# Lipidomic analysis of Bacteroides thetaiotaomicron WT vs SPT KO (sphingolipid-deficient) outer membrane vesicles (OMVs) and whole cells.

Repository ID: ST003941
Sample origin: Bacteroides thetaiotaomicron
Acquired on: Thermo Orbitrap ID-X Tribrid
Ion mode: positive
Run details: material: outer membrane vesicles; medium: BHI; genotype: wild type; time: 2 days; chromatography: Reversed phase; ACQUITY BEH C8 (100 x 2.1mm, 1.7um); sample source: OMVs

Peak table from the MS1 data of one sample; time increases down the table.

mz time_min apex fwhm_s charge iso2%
308.936 12.79 5.4e4 18 - -
475.837 12.79 5.3e4 26 - -
694.785 12.80 7.4e4 16 - -
640.815 12.80 6.3e4 26 - -
878.722 12.80 5.4e4 7 - -
532.830 12.80 5.9e4 19 - -
232.928 12.81 1.2e5 3 - -
635.800 12.81 6.4e4 26 - -
698.829 12.81 5.1e4 13 - -
829.749 12.83 5.5e4 10 - -
511.836 12.83 4.9e4 9 - -
638.811 12.84 5.0e4 8 - -
232.928 12.85 1.2e5 2 - -
696.782 12.85 5.6e4 15 - -
1068.672 12.86 5.9e4 3 - -
702.785 12.87 6.1e4 53 - -
761.761 12.87 5.7e4 13 - -
920.864 12.87 6.8e4 7 - -
913.820 12.88 1.2e5 6 1 -
926.823 12.88 6.6e4 5 - -
712.790 12.88 5.3e4 3 - -
776.793 12.88 4.9e4 4 - -
908.864 12.89 1.1e5 7 1 -
601.799 12.89 6.2e4 7 - -
534.859 12.89 4.8e4 8 - -
256.965 12.90 2.0e5 132 - -
921.868 12.90 5.2e4 6 - -
925.820 12.91 8.6e4 7 - -
641.794 12.91 5.3e4 3 - -
717.776 12.91 4.9e4 9 - -
758.776 12.91 4.9e4 6 - -
1000.682 12.91 4.9e4 10 - -
743.775 12.91 6.5e4 8 - -
514.844 12.91 5.0e4 14 - -
487.858 12.92 5.4e4 10 - -
774.761 12.92 6.9e4 5 - -
663.770 12.92 5.2e4 8 - -
250.178 12.93 9.7e4 66 - -
731.758 12.93 5.0e4 13 - -
232.928 12.94 1.4e5 4 - -
788.771 12.94 8.0e4 25 - -
514.899 12.94 7.1e4 70 - -
832.743 12.94 5.4e4 7 - -
490.881 12.94 4.9e4 33 - -
918.729 12.94 5.4e4 4 - -
590.885 12.95 4.9e4 13 - -
980.700 12.96 5.7e4 4 - -
232.928 12.98 1.3e5 8 - -
832.743 12.98 5.5e4 3 - -
680.480 12.98 5.2e4 11 - -
583.822 12.99 6.2e4 17 - -
680.828 12.99 6.2e4 31 - -
313.911 13.00 8.1e4 59 - -
634.797 13.00 6.0e4 20 - -
392.940 13.00 1.3e5 103 - -
400.938 13.02 5.8e4 71 - -
798.763 13.02 5.5e4 5 - -
536.854 13.03 1.7e5 180 - -
1258.960 13.03 5.5e4 12 - -
712.790 13.03 5.2e4 12 - -
833.745 13.03 4.9e4 5 - -
611.811 13.03 5.5e4 11 - -
842.748 13.04 5.5e4 7 - -
672.830 13.04 5.1e4 5 - -
634.811 13.04 5.0e4 5 - -
638.309 13.05 5.2e4 4 - -
324.952 13.05 2.2e5 125 - -
627.799 13.05 8.3e4 62 - -
468.390 13.06 7.0e4 67 - -
695.786 13.06 6.3e4 41 - -
533.812 13.07 5.7e4 42 - -
625.828 13.07 5.2e4 17 - -
939.835 13.07 9.3e4 9 1 -
1257.957 13.07 6.1e4 22 - -
456.317 13.08 1.4e5 175 - -
587.819 13.08 6.1e4 4 - -
528.842 13.08 5.1e4 9 - -
659.287 13.09 9.0e4 18 - -
934.880 13.09 6.3e4 9 1 -
926.727 13.09 6.1e4 17 - -
521.852 13.09 5.0e4 4 - -
537.536 13.10 6.7e4 7 - -
620.824 13.10 6.1e4 4 - -
460.927 13.10 5.5e4 33 - -
587.549 13.10 5.0e4 3 - -
727.795 13.10 4.9e4 4 - -
864.707 13.10 4.9e4 3 - -
814.770 13.10 4.8e4 6 - -
565.567 13.11 1.2e5 4 - -
593.598 13.11 8.3e4 3 - -
547.827 13.11 5.3e4 14 - -
615.815 13.11 4.9e4 7 - -
628.794 13.11 6.4e4 18 - -
518.843 13.11 6.0e4 15 - -
653.801 13.11 5.7e4 2 - -
825.745 13.11 5.2e4 3 - -
810.785 13.12 5.3e4 7 - -
283.908 13.12 4.9e4 15 - -
232.928 13.13 1.4e5 3 - -
560.830 13.13 7.5e4 44 - -
638.811 13.13 6.0e4 24 - -
742.769 13.13 4.9e4 5 - -
458.275 13.13 5.6e4 19 - -
514.844 13.13 5.6e4 4 - -
832.745 13.14 6.1e4 3 - -
813.764 13.14 5.7e4 6 - -
965.851 13.14 5.6e4 10 - -
928.839 13.14 5.0e4 5 - -
699.790 13.15 6.5e4 30 - -
960.725 13.15 5.0e4 4 - -
716.789 13.15 4.9e4 4 - -
232.928 13.15 1.6e5 4 - -
922.880 13.15 6.7e4 5 - -
668.804 13.15 6.5e4 10 - -
706.774 13.15 5.7e4 3 - -
864.758 13.16 7.1e4 46 - -
927.835 13.16 6.9e4 9 - -
920.711 13.16 6.1e4 4 - -
539.838 13.16 5.2e4 9 - -
774.760 13.16 5.1e4 2 - -
708.803 13.16 5.6e4 10 - -
647.810 13.16 5.2e4 16 - -
570.823 13.17 5.7e4 6 - -
974.682 13.17 5.4e4 3 - -
698.828 13.17 4.9e4 6 - -
743.775 13.18 5.7e4 16 - -
864.708 13.18 5.7e4 4 - -
833.745 13.18 5.6e4 5 - -
360.923 13.18 4.9e4 4 - -
621.812 13.18 5.1e4 4 - -
336.913 13.19 7.0e4 59 - -
891.719 13.19 5.4e4 5 - -
417.870 13.19 5.2e4 32 - -
952.726 13.19 5.1e4 4 - -
1212.640 13.19 4.9e4 2 - -
795.754 13.20 6.5e4 5 - -
722.766 13.20 5.7e4 3 - -
314.930 13.20 5.0e4 8 - -
587.818 13.20 4.8e4 5 2 -
666.812 13.20 1.3e5 139 - -
774.815 13.20 4.9e4 5 - -
709.802 13.20 4.8e4 5 - -
232.928 13.21 1.4e5 2 - -
430.872 13.21 9.5e4 64 - -
558.868 13.21 6.5e4 82 - -
634.797 13.21 6.3e4 4 - -
926.727 13.21 6.0e4 6 - -
420.912 13.21 5.7e4 12 - -
518.860 13.21 5.5e4 6 - -
860.734 13.22 6.6e4 5 - -
628.818 13.22 5.9e4 32 - -
814.770 13.22 5.7e4 10 - -
693.773 13.22 5.2e4 11 - -
327.078 13.22 5.0e4 18 - -
375.882 13.22 4.9e4 59 - -
1014.697 13.22 4.8e4 5 - -
622.801 13.22 5.6e4 12 - -
522.897 13.23 1.3e5 65 - -
456.864 13.23 1.1e5 214 - -
607.826 13.23 5.4e4 12 - -
572.825 13.23 5.0e4 10 - -
620.825 13.24 7.2e4 8 - -
682.794 13.24 5.0e4 3 - -
863.742 13.24 5.0e4 5 - -
712.790 13.24 5.0e4 4 - -
652.515 13.24 5.0e4 2 - -
593.839 13.24 5.8e4 3 - -
1202.335 13.25 3.5e5 5 1 109
640.815 13.25 5.8e4 4 - -
490.881 13.25 5.4e4 4 - -
833.745 13.26 5.4e4 9 - -
518.843 13.26 6.4e4 2 - -
648.801 13.26 5.5e4 7 - -
579.844 13.27 6.4e4 51 - -
565.828 13.27 6.2e4 15 - -
400.938 13.27 5.7e4 26 - -
680.481 13.27 4.9e4 19 - -
496.898 13.27 5.5e4 10 - -
898.756 13.27 5.1e4 4 - -
274.975 13.28 1.8e5 124 - -
232.928 13.28 1.5e5 5 - -
600.817 13.29 9.2e4 38 - -
742.798 13.29 8.2e4 44 - -
757.757 13.29 6.8e4 22 - -
305.912 13.29 4.9e4 5 - -
330.337 13.29 4.8e4 3 - -
443.304 13.29 2.4e5 183 - -
434.335 13.29 8.2e4 162 - -
243.952 13.29 7.4e4 59 - -
634.797 13.29 5.1e4 7 - -
487.858 13.30 7.5e4 28 - -
948.895 13.30 6.3e4 5 - -
539.838 13.30 5.9e4 8 - -
428.911 13.30 4.8e4 2 - -
304.285 13.31 1.1e5 84 - -
272.295 13.31 7.0e4 105 - -
795.754 13.31 7.0e4 25 - -
829.748 13.31 5.2e4 16 - -
368.901 13.31 6.5e4 7 - -
361.866 13.31 6.3e4 11 - -
